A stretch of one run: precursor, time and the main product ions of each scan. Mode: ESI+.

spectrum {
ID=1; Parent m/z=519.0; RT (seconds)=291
174.3 ... 541
190.0 ... 375
215.9 ... 395
239.0 ... 364
241.9 ... 427
242.1 ... 364
246.0 ... 395
248.9 ... 541
292.0 ... 343
293.4 ... 406
299.9 ... 395
310.1 ... 354
314.9 ... 479
329.5 ... 541
339.5 ... 531
348.5 ... 468
351.0 ... 385
352.3 ... 375
358.8 ... 343
358.9 ... 500
367.8 ... 343
380.0 ... 427
386.5 ... 999
388.4 ... 614
393.8 ... 635
399.5 ... 541
435.0 ... 416
439.8 ... 458
439.9 ... 395
451.5 ... 375
453.0 ... 541
454.9 ... 375
455.3 ... 364
496.1 ... 364
514.8 ... 603
516.3 ... 479
}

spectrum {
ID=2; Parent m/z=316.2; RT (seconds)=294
47.8 ... 79
112.5 ... 142
116.1 ... 284
118.1 ... 294
119.0 ... 184
123.8 ... 174
134.9 ... 221
142.0 ... 200
144.1 ... 999
145.1 ... 231
146.2 ... 242
149.1 ... 205
153.0 ... 63
158.1 ... 273
170.0 ... 195
178.4 ... 310
196.0 ... 231
219.9 ... 168
233.0 ... 247
240.2 ... 273
260.9 ... 221
274.9 ... 210
278.9 ... 210
279.9 ... 158
280.9 ... 168
289.9 ... 310
296.9 ... 137
305.9 ... 42
}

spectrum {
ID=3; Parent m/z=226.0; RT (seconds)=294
58.1 ... 309
90.7 ... 198
102.8 ... 293
105.0 ... 55
116.9 ... 325
121.0 ... 523
139.0 ... 571
141.0 ... 222
145.9 ... 285
148.9 ... 222
151.0 ... 325
155.0 ... 325
157.0 ... 714
161.1 ... 285
167.0 ... 365
175.0 ... 999
180.0 ... 301
182.0 ... 63
185.0 ... 222
185.0 ... 301
195.1 ... 365
200.9 ... 476
201.0 ... 119
203.0 ... 373
}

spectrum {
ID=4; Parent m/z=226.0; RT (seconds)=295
45.3 ... 250
77.6 ... 238
79.6 ... 182
87.1 ... 210
89.7 ... 165
98.0 ... 307
98.0 ... 227
102.0 ... 806
105.0 ... 233
105.4 ... 91
115.0 ... 210
121.0 ... 221
121.0 ... 45
127.0 ... 284
138.9 ... 199
139.0 ... 999
149.4 ... 119
153.0 ... 210
156.7 ... 272
157.0 ... 244
167.0 ... 426
168.9 ... 204
169.0 ... 210
175.0 ... 414
176.0 ... 216
178.9 ... 187
183.8 ... 267
185.0 ... 318
185.9 ... 227
196.9 ... 318
203.0 ... 221
}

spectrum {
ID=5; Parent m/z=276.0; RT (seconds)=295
48.8 ... 293
55.0 ... 86
55.1 ... 40
58.2 ... 172
121.6 ... 207
134.0 ... 276
144.9 ... 258
153.0 ... 276
156.6 ... 218
157.0 ... 299
162.9 ... 299
165.9 ... 207
168.9 ... 149
178.9 ... 310
185.9 ... 207
194.9 ... 207
198.9 ... 276
199.0 ... 195
199.9 ... 195
201.5 ... 241
201.9 ... 184
202.9 ... 149
208.9 ... 333
214.9 ... 396
216.9 ... 144
218.9 ... 247
223.1 ... 172
225.4 ... 218
230.9 ... 121
234.9 ... 999
236.0 ... 235
236.9 ... 241
253.0 ... 402
260.2 ... 195
262.8 ... 287
}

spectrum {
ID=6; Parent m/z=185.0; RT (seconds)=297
72.8 ... 179
82.9 ... 279
86.3 ... 205
89.0 ... 294
98.0 ... 184
102.0 ... 363
116.0 ... 579
116.0 ... 258
117.7 ... 84
119.1 ... 294
120.9 ... 89
125.0 ... 999
125.5 ... 247
127.0 ... 158
127.9 ... 237
129.3 ... 147
131.0 ... 273
134.0 ... 231
134.5 ... 210
134.9 ... 163
135.0 ... 310
139.0 ... 226
142.0 ... 147
143.0 ... 247
143.3 ... 126
145.3 ... 179
147.0 ... 152
152.9 ... 210
154.5 ... 263
155.0 ... 258
157.0 ... 142
164.0 ... 221
175.0 ... 221
175.0 ... 500
176.9 ... 179
180.0 ... 168
}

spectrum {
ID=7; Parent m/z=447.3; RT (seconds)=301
138.3 ... 235
158.9 ... 200
175.0 ... 182
200.9 ... 235
208.5 ... 135
226.1 ... 417
290.0 ... 235
296.9 ... 329
309.6 ... 311
323.2 ... 217
333.8 ... 241
335.3 ... 341
358.9 ... 288
359.1 ... 223
381.3 ... 176
387.9 ... 235
403.2 ... 118
408.9 ... 288
433.3 ... 182
447.3 ... 999
447.4 ... 212
}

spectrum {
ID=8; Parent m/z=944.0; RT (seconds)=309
212.9 ... 366
277.1 ... 300
377.2 ... 203
425.7 ... 317
438.2 ... 219
446.8 ... 325
485.5 ... 41
601.9 ... 260
635.7 ... 292
667.7 ... 179
721.7 ... 171
749.3 ... 252
752.9 ... 390
762.7 ... 374
763.4 ... 211
770.9 ... 244
800.6 ... 162
802.1 ... 382
802.7 ... 81
807.6 ... 203
807.7 ... 300
816.3 ... 325
842.0 ... 439
848.6 ... 235
856.6 ... 235
941.0 ... 292
944.0 ... 999
944.0 ... 300
}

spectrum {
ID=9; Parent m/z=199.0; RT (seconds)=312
48.7 ... 183
63.7 ... 144
71.2 ... 66
95.5 ... 124
97.2 ... 155
101.8 ... 218
116.9 ... 159
117.6 ... 132
118.9 ... 148
120.9 ... 155
121.1 ... 51
122.9 ... 377
134.9 ... 128
136.1 ... 66
138.0 ... 155
139.0 ... 361
140.0 ... 167
141.0 ... 435
150.9 ... 136
151.9 ... 124
157.0 ... 999
158.0 ... 144
158.5 ... 249
159.0 ... 556
163.0 ... 155
169.0 ... 179
175.0 ... 886
176.0 ... 167
177.0 ... 117
177.4 ... 58
178.0 ... 148
180.9 ... 148
194.9 ... 120
}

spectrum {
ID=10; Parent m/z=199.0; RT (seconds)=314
70.9 ... 243
87.8 ... 211
96.9 ... 275
111.0 ... 146
114.0 ... 313
115.7 ... 286
120.9 ... 227
121.0 ... 410
122.0 ... 265
122.9 ... 302
139.0 ... 637
140.9 ... 232
141.0 ... 367
141.0 ... 92
143.2 ... 200
148.9 ... 205
149.4 ... 70
154.9 ... 221
157.0 ... 626
158.0 ... 97
159.0 ... 999
162.0 ... 178
164.5 ... 227
169.0 ... 194
171.1 ... 227
174.0 ... 286
174.9 ... 238
175.0 ... 691
176.0 ... 221
177.0 ... 427
177.7 ... 81
177.8 ... 97
178.0 ... 221
193.0 ... 173
193.6 ... 81
}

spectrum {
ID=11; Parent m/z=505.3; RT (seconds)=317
83.0 ... 348
129.0 ... 290
167.1 ... 398
294.9 ... 261
302.9 ... 340
310.0 ... 188
314.4 ... 203
319.1 ... 246
322.2 ... 217
325.1 ... 282
325.5 ... 304
329.5 ... 239
330.4 ... 217
332.8 ... 246
338.5 ... 470
352.9 ... 217
360.9 ... 297
362.9 ... 282
397.2 ... 181
409.1 ... 174
415.2 ... 246
430.9 ... 232
440.8 ... 304
457.9 ... 268
483.7 ... 311
505.3 ... 999
505.5 ... 51
}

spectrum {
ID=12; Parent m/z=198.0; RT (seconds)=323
45.6 ... 122
46.1 ... 231
75.4 ... 240
75.8 ... 174
77.5 ... 221
87.5 ... 108
104.4 ... 269
113.8 ... 316
116.0 ... 221
121.0 ... 316
122.0 ... 155
122.9 ... 250
125.0 ... 203
126.2 ... 193
128.0 ... 292
129.0 ... 179
134.9 ... 165
139.0 ... 622
141.0 ... 174
146.1 ... 189
151.0 ... 151
157.0 ... 565
158.0 ... 198
159.0 ... 302
171.0 ... 240
173.0 ... 61
173.2 ... 179
175.0 ... 999
176.0 ... 146
176.0 ... 217
176.9 ... 151
177.0 ... 467
178.9 ... 193
185.1 ... 66
194.9 ... 104
}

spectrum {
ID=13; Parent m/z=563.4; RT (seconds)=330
142.0 ... 348
221.1 ... 202
254.7 ... 73
258.0 ... 236
261.1 ... 241
288.9 ... 129
323.4 ... 230
332.2 ... 185
343.8 ... 298
349.2 ... 129
351.9 ... 157
359.8 ... 320
363.0 ... 185
382.4 ... 51
385.0 ... 247
385.1 ... 174
388.1 ... 163
394.8 ... 399
400.8 ... 286
403.5 ... 67
417.8 ... 191
420.8 ... 51
423.3 ... 118
444.8 ... 163
458.8 ... 247
461.3 ... 112
475.2 ... 157
487.8 ... 168
491.7 ... 191
492.3 ... 146
497.2 ... 236
510.8 ... 202
519.8 ... 225
561.5 ... 168
563.4 ... 999
563.7 ... 56
}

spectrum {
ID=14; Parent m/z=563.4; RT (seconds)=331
64.4 ... 98
115.7 ... 61
124.1 ... 138
144.1 ... 117
159.1 ... 135
221.1 ... 95
274.9 ... 86
284.2 ... 71
289.1 ... 114
321.9 ... 89
341.2 ... 71
342.9 ... 95
349.2 ... 101
374.8 ... 178
377.6 ... 95
388.2 ... 126
392.8 ... 120
402.8 ... 101
412.9 ... 58
420.3 ... 111
423.9 ... 191
437.2 ... 135
443.2 ... 126
448.3 ... 114
451.2 ... 58
456.1 ... 154
473.8 ... 65
499.2 ... 61
509.3 ... 98
511.8 ... 95
515.3 ... 74
523.4 ... 86
560.3 ... 74
560.9 ... 83
561.3 ... 132
563.4 ... 999
}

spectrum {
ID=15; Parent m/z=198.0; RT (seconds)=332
45.9 ... 259
46.1 ... 127
48.8 ... 285
66.3 ... 233
73.2 ... 285
116.9 ... 217
118.0 ... 137
120.9 ... 196
121.0 ... 164
122.9 ... 513
124.7 ... 190
139.0 ... 999
141.0 ... 211
141.0 ... 280
149.5 ... 153
151.0 ... 270
153.0 ... 169
153.1 ... 238
157.0 ... 428
158.0 ... 455
159.0 ... 391
159.0 ... 211
167.0 ... 206
169.9 ... 42
173.2 ... 201
175.0 ... 333
177.0 ... 174
185.0 ... 164
}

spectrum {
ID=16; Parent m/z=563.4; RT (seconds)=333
98.0 ... 152
111.0 ... 187
121.8 ... 204
167.9 ... 226
199.1 ... 174
225.1 ... 195
246.9 ... 261
260.0 ... 191
265.9 ... 161
269.5 ... 148
319.9 ... 178
321.9 ... 165
337.1 ... 235
341.2 ... 152
348.5 ... 169
361.9 ... 209
362.0 ... 156
365.1 ... 213
372.2 ... 217
372.9 ... 191
374.8 ... 152
410.3 ... 191
417.9 ... 174
418.2 ... 195
421.8 ... 213
431.9 ... 148
442.8 ... 169
461.8 ... 182
465.5 ... 152
495.3 ... 148
497.0 ... 187
509.3 ... 195
561.3 ... 256
561.3 ... 200
563.4 ... 999
563.5 ... 269
}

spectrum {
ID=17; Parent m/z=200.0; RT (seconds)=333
63.3 ... 152
74.0 ... 262
81.4 ... 335
94.4 ... 231
94.6 ... 189
109.9 ... 347
121.0 ... 402
123.0 ... 420
134.9 ... 231
136.0 ... 292
139.0 ... 341
140.0 ... 189
141.0 ... 920
143.0 ... 177
157.0 ... 999
158.6 ... 85
158.6 ... 347
159.0 ... 573
169.0 ... 177
175.0 ... 347
176.0 ... 360
177.0 ... 262
195.0 ... 262
}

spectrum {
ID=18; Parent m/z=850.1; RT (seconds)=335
141.0 ... 313
176.0 ... 150
250.0 ... 176
312.9 ... 118
389.0 ... 255
391.9 ... 307
431.9 ... 229
472.0 ... 189
477.2 ... 229
492.8 ... 144
501.1 ... 202
503.9 ... 235
508.8 ... 255
562.1 ... 229
566.8 ... 215
597.3 ... 261
616.2 ... 183
616.9 ... 157
619.7 ... 131
624.2 ... 222
624.7 ... 209
627.7 ... 274
636.0 ... 170
638.7 ... 300
648.6 ... 189
656.0 ... 248
657.0 ... 157
677.0 ... 222
679.6 ... 255
695.8 ... 144
698.8 ... 215
766.8 ... 261
808.0 ... 999
808.1 ... 157
809.0 ... 215
810.0 ... 157
}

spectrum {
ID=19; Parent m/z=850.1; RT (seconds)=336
52.3 ... 197
156.0 ... 191
164.0 ... 275
259.9 ... 257
260.5 ... 120
317.0 ... 251
341.5 ... 102
432.9 ... 132
473.0 ... 275
481.0 ... 108
542.0 ... 329
544.0 ... 203
562.2 ... 311
579.7 ... 120
583.2 ... 120
583.9 ... 144
584.0 ... 185
593.7 ... 96
624.9 ... 191
625.7 ... 132
653.0 ... 174
656.0 ... 197
660.7 ... 168
676.0 ... 233
685.7 ... 132
693.0 ... 168
694.0 ... 168
696.0 ... 287
697.0 ... 275
720.7 ... 168
721.3 ... 215
740.7 ... 180
772.7 ... 209
808.0 ... 999
808.1 ... 251
809.0 ... 150
}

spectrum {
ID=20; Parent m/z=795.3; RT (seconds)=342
255.7 ... 20
315.2 ... 23
409.2 ... 999
410.2 ... 333
411.2 ... 165
622.5 ... 23
}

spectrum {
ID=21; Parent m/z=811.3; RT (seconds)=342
187.5 ... 36
202.7 ... 35
213.3 ... 27
213.7 ... 32
237.0 ... 38
244.8 ... 34
256.5 ... 30
287.7 ... 26
296.3 ... 26
301.1 ... 42
379.9 ... 27
391.1 ... 29
410.2 ... 35
412.9 ... 35
420.8 ... 28
423.2 ... 30
425.1 ... 999
425.2 ... 32
426.1 ... 157
427.1 ... 155
427.2 ... 37
428.1 ... 40
429.1 ... 29
472.0 ... 31
482.0 ... 38
563.3 ... 43
582.8 ... 27
584.0 ... 29
611.8 ... 27
658.7 ... 27
665.8 ... 29
681.2 ... 27
698.8 ... 27
701.7 ... 32
754.6 ... 27
771.2 ... 26
}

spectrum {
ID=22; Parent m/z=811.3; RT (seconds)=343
48.1 ... 29
121.8 ... 32
123.5 ... 31
125.3 ... 30
181.9 ... 38
197.9 ... 42
247.2 ... 31
253.7 ... 30
259.7 ... 50
262.7 ... 28
291.0 ... 35
321.3 ... 39
326.9 ... 36
328.8 ... 32
344.9 ... 34
363.2 ... 33
391.7 ... 28
409.2 ... 60
410.2 ... 37
422.5 ... 36
425.1 ... 999
426.1 ... 322
427.1 ... 199
427.2 ... 31
428.0 ... 33
428.1 ... 54
428.5 ... 35
428.8 ... 37
436.8 ... 32
547.8 ... 31
630.2 ... 40
634.8 ... 32
638.7 ... 31
644.8 ... 29
671.7 ... 37
743.0 ... 28
}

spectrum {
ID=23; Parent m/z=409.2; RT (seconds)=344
58.1 ... 74
73.2 ... 85
113.0 ... 74
178.9 ... 62
194.9 ... 81
195.1 ... 70
201.8 ... 83
238.9 ... 90
241.1 ... 65
241.1 ... 81
244.9 ... 83
248.9 ... 70
249.9 ... 63
256.9 ... 88
270.0 ... 63
274.9 ... 81
287.9 ... 90
288.9 ... 62
289.1 ... 143
300.9 ... 60
304.0 ... 106
312.8 ... 63
314.9 ... 90
317.9 ... 83
327.0 ... 58
328.4 ... 81
336.9 ... 65
339.2 ... 69
342.2 ... 58
349.9 ... 92
352.9 ... 63
353.9 ... 58
370.8 ... 65
370.9 ... 74
408.9 ... 76
409.2 ... 999
}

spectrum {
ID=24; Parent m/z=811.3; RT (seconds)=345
105.9 ... 180
108.0 ... 130
166.4 ... 139
194.7 ... 110
269.8 ... 78
283.5 ... 153
307.2 ... 122
381.8 ... 174
410.2 ... 61
424.2 ... 116
424.6 ... 55
425.1 ... 999
425.2 ... 122
426.1 ... 61
426.1 ... 217
426.2 ... 119
427.1 ... 75
428.1 ... 122
428.4 ... 46
428.7 ... 96
443.9 ... 101
530.9 ... 49
547.3 ... 49
549.8 ... 87
565.1 ... 70
577.3 ... 185
593.7 ... 81
604.8 ... 130
616.8 ... 58
644.8 ... 125
647.7 ... 78
673.7 ... 93
693.2 ... 67
696.8 ... 119
707.8 ... 136
793.6 ... 46
}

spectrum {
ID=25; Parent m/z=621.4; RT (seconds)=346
254.9 ... 172
310.0 ... 187
331.2 ... 270
343.2 ... 140
353.8 ... 328
368.9 ... 172
371.2 ... 182
393.2 ... 88
409.2 ... 536
409.8 ... 166
429.8 ... 265
436.4 ... 104
448.5 ... 109
450.6 ... 52
484.3 ... 109
489.9 ... 62
506.8 ... 182
509.6 ... 203
522.7 ... 156
548.8 ... 276
574.7 ... 172
575.4 ... 198
618.1 ... 99
619.2 ... 146
619.4 ... 281
621.4 ... 999
621.5 ... 177
621.7 ... 140
}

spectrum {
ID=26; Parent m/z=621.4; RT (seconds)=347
116.0 ... 136
220.9 ... 202
235.1 ... 164
257.6 ... 169
270.9 ... 197
272.5 ... 191
287.1 ... 169
305.0 ... 153
362.8 ... 213
365.9 ... 65
386.7 ... 87
392.1 ... 268
394.0 ... 27
409.2 ... 180
410.2 ... 218
437.0 ... 229
447.3 ... 126
464.8 ... 246
471.8 ... 240
501.2 ... 164
513.2 ... 126
513.8 ... 136
531.0 ... 186
550.7 ... 191
561.3 ... 235
609.3 ... 229
615.4 ... 131
616.5 ... 207
616.5 ... 60
621.4 ... 999
}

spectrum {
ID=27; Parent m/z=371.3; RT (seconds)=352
54.4 ... 133
61.3 ... 99
110.9 ... 107
111.1 ... 167
115.9 ... 107
131.0 ... 141
134.9 ... 193
169.1 ... 146
193.2 ... 150
215.9 ... 210
217.1 ... 154
223.5 ... 146
225.1 ... 206
254.2 ... 171
268.0 ... 219
268.3 ... 999
268.9 ... 279
269.3 ... 189
269.4 ... 34
270.3 ... 60
284.4 ... 163
286.9 ... 111
288.2 ... 120
290.9 ... 154
300.9 ... 206
308.9 ... 150
312.8 ... 163
323.0 ... 167
326.9 ... 150
334.4 ... 214
336.9 ... 133
349.0 ... 107
355.9 ... 124
371.3 ... 103
}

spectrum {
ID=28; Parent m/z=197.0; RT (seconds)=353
57.9 ... 242
58.2 ... 255
64.8 ... 91
109.4 ... 268
117.9 ... 222
121.0 ... 340
121.0 ... 287
130.0 ... 118
134.9 ... 274
139.0 ... 581
139.9 ... 222
141.0 ... 359
141.0 ... 274
141.6 ... 274
157.0 ... 999
157.0 ... 52
159.0 ... 327
159.1 ... 294
168.9 ... 176
171.0 ... 287
174.0 ... 346
175.0 ... 464
176.0 ... 137
176.0 ... 229
176.1 ... 137
177.0 ... 320
194.9 ... 294
195.0 ... 209
197.1 ... 333
}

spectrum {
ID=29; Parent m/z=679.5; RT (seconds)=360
207.1 ... 167
231.6 ... 145
243.9 ... 108
294.9 ... 99
295.2 ... 59
322.2 ... 131
354.9 ... 154
362.0 ... 172
365.2 ... 41
369.2 ... 199
371.3 ... 181
443.2 ... 104
449.2 ... 194
476.0 ... 181
491.0 ... 122
505.7 ... 41
528.6 ... 172
581.2 ... 140
599.9 ... 90
633.9 ... 104
658.1 ... 54
679.5 ... 999
679.5 ... 172
679.6 ... 81
}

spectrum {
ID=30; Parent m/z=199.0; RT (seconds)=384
63.8 ... 214
117.5 ... 296
121.0 ... 282
123.0 ... 324
134.9 ... 276
139.0 ... 999
140.0 ... 331
141.0 ... 303
141.0 ... 55
141.0 ... 165
148.0 ... 282
157.0 ... 262
157.0 ... 407
157.2 ... 110
158.6 ... 55
158.6 ... 55
158.7 ... 83
159.0 ... 241
159.2 ... 186
160.0 ... 193
168.1 ... 241
175.0 ... 523
176.0 ... 262
177.0 ... 220
178.9 ... 269
179.0 ... 207
182.1 ... 158
191.1 ... 172
}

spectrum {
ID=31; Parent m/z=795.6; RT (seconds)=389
135.0 ... 122
157.0 ... 230
226.9 ... 197
227.0 ... 160
325.0 ... 160
350.2 ... 155
359.2 ... 178
469.3 ... 178
472.9 ... 206
496.1 ... 169
497.3 ... 258
517.3 ... 206
518.7 ... 150
521.3 ... 160
537.5 ... 136
538.5 ... 141
542.9 ... 174
557.5 ... 169
566.9 ... 127
580.9 ... 225
586.2 ... 202
614.8 ... 192
640.7 ... 220
647.1 ... 150
653.8 ... 155
668.8 ... 141
705.0 ... 127
714.6 ... 155
716.0 ... 169
726.3 ... 150
751.3 ... 122
788.7 ... 127
793.0 ... 192
795.5 ... 145
795.5 ... 999
795.7 ... 155
}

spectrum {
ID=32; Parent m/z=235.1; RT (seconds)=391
74.6 ... 86
105.0 ... 655
133.0 ... 672
157.0 ... 792
164.9 ... 999
170.0 ... 448
170.9 ... 689
186.9 ... 758
187.9 ... 706
194.9 ... 672
211.0 ... 844
235.1 ... 672
}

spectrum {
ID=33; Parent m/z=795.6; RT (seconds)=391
221.0 ... 305
253.1 ... 294
295.2 ... 216
303.2 ... 178
314.0 ... 250
317.2 ... 144
419.2 ... 111
431.0 ... 255
512.8 ... 155
537.5 ... 461
538.5 ... 255
538.6 ... 55
538.7 ... 166
550.0 ... 194
553.0 ... 244
553.3 ... 139
598.9 ... 166
629.5 ... 83
660.7 ... 155
668.7 ... 311
673.0 ... 155
674.7 ... 194
685.3 ... 133
709.7 ... 216
760.6 ... 150
780.5 ... 183
784.2 ... 200
793.4 ... 178
795.6 ... 999
}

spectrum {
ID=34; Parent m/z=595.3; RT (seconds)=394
89.0 ... 138
123.1 ... 296
149.0 ... 302
167.1 ... 191
169.1 ... 191
185.1 ... 243
217.1 ... 223
244.9 ... 151
259.2 ... 335
277.2 ... 348
293.2 ... 243
321.2 ... 72
323.2 ... 243
323.9 ... 401
325.2 ... 217
406.2 ... 237
410.2 ... 184
416.9 ... 171
421.0 ... 243
463.2 ... 276
497.2 ... 171
518.8 ... 131
566.8 ... 125
567.0 ... 99
579.1 ... 151
586.5 ... 177
590.0 ... 105
593.0 ... 408
593.3 ... 131
595.2 ... 999
595.6 ... 46
}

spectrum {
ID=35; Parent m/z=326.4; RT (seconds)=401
148.4 ... 318
168.1 ... 274
184.2 ... 300
185.1 ... 310
185.9 ... 292
186.2 ... 424
187.2 ... 416
187.2 ... 265
189.0 ... 44
192.2 ... 407
214.0 ... 239
237.1 ... 310
237.6 ... 239
240.1 ... 248
259.7 ... 318
273.0 ... 177
323.3 ... 283
326.4 ... 999
}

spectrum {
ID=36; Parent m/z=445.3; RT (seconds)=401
52.9 ... 292
85.2 ... 182
123.1 ... 233
131.9 ... 248
143.2 ... 219
145.3 ... 160
189.9 ... 314
221.1 ... 284
224.9 ... 299
262.9 ... 277
263.2 ... 197
278.9 ... 131
318.8 ... 255
334.2 ... 190
339.8 ... 233
343.2 ... 109
364.8 ... 321
369.3 ... 226
375.2 ... 248
382.2 ... 292
383.2 ... 204
386.3 ... 262
391.1 ... 255
398.2 ... 146
416.2 ... 299
445.3 ... 999
445.4 ... 277
445.5 ... 131
}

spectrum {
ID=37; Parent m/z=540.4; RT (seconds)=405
76.0 ... 193
102.1 ... 545
108.0 ... 153
109.1 ... 160
116.0 ... 156
119.8 ... 149
123.1 ... 251
135.0 ... 178
151.0 ... 189
170.9 ... 153
176.0 ... 174
177.1 ... 160
188.4 ... 211
190.9 ... 160
232.9 ... 164
245.9 ... 167
246.9 ... 203
255.1 ... 156
263.1 ... 167
274.6 ... 174
283.3 ... 850
284.3 ... 164
284.9 ... 156
303.9 ... 203
321.5 ... 214
326.9 ... 164
331.0 ... 156
339.5 ... 182
339.5 ... 261
340.3 ... 999
341.3 ... 338
366.3 ... 189
404.5 ... 189
444.2 ... 182
475.0 ... 156
540.3 ... 164
}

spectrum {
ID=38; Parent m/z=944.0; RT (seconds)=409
159.0 ... 229
258.7 ... 466
277.2 ... 259
305.0 ... 237
311.3 ... 274
321.1 ... 192
342.2 ... 207
375.9 ... 237
410.5 ... 170
479.2 ... 229
499.2 ... 296
501.3 ... 185
518.8 ... 244
543.3 ... 200
553.3 ... 259
580.1 ... 303
626.9 ... 200
630.8 ... 222
633.5 ... 259
643.7 ... 244
652.4 ... 340
675.7 ... 192
680.7 ... 355
699.7 ... 289
739.7 ... 222
756.7 ... 244
767.7 ... 222
785.0 ... 229
793.6 ... 266
796.1 ... 178
797.7 ... 266
804.7 ... 192
804.7 ... 207
854.8 ... 163
861.4 ... 215
944.0 ... 999
}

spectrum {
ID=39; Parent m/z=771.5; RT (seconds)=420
159.0 ... 114
191.1 ... 176
191.5 ... 114
212.5 ... 191
216.1 ... 151
222.1 ... 107
226.9 ... 118
271.0 ... 195
294.9 ... 125
304.1 ... 154
306.1 ... 136
322.9 ... 125
331.2 ... 140
370.2 ... 187
405.2 ... 213
419.2 ... 140
420.2 ... 191
473.8 ... 114
479.3 ... 187
524.3 ... 154
527.2 ... 107
568.8 ... 140
588.8 ... 136
602.9 ... 180
605.5 ... 151
616.8 ... 136
649.3 ... 114
685.4 ... 118
699.4 ... 107
719.4 ... 140
722.8 ... 107
743.4 ... 125
755.7 ... 147
757.5 ... 125
761.8 ... 114
771.5 ... 999
}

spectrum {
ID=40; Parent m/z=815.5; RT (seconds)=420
95.1 ... 488
97.5 ... 330
109.1 ... 425
188.1 ... 385
193.0 ... 299
227.0 ... 299
230.1 ... 236
271.0 ... 205
283.0 ... 354
284.0 ... 393
301.2 ... 252
321.2 ... 260
322.1 ... 283
340.1 ... 354
371.2 ... 244
423.2 ... 283
447.9 ... 275
462.3 ... 362
480.8 ... 322
516.8 ... 417
519.7 ... 322
531.0 ... 322
537.5 ... 252
541.0 ... 299
545.8 ... 252
560.3 ... 181
580.2 ... 205
589.4 ... 220
618.1 ... 205
627.8 ... 220
662.7 ... 228
667.7 ... 283
679.5 ... 228
788.9 ... 197
815.5 ... 999
815.8 ... 189
}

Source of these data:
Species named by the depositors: Actinomyces
Acquired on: maXis
Title: ICBG Stuffs Upload
Accession: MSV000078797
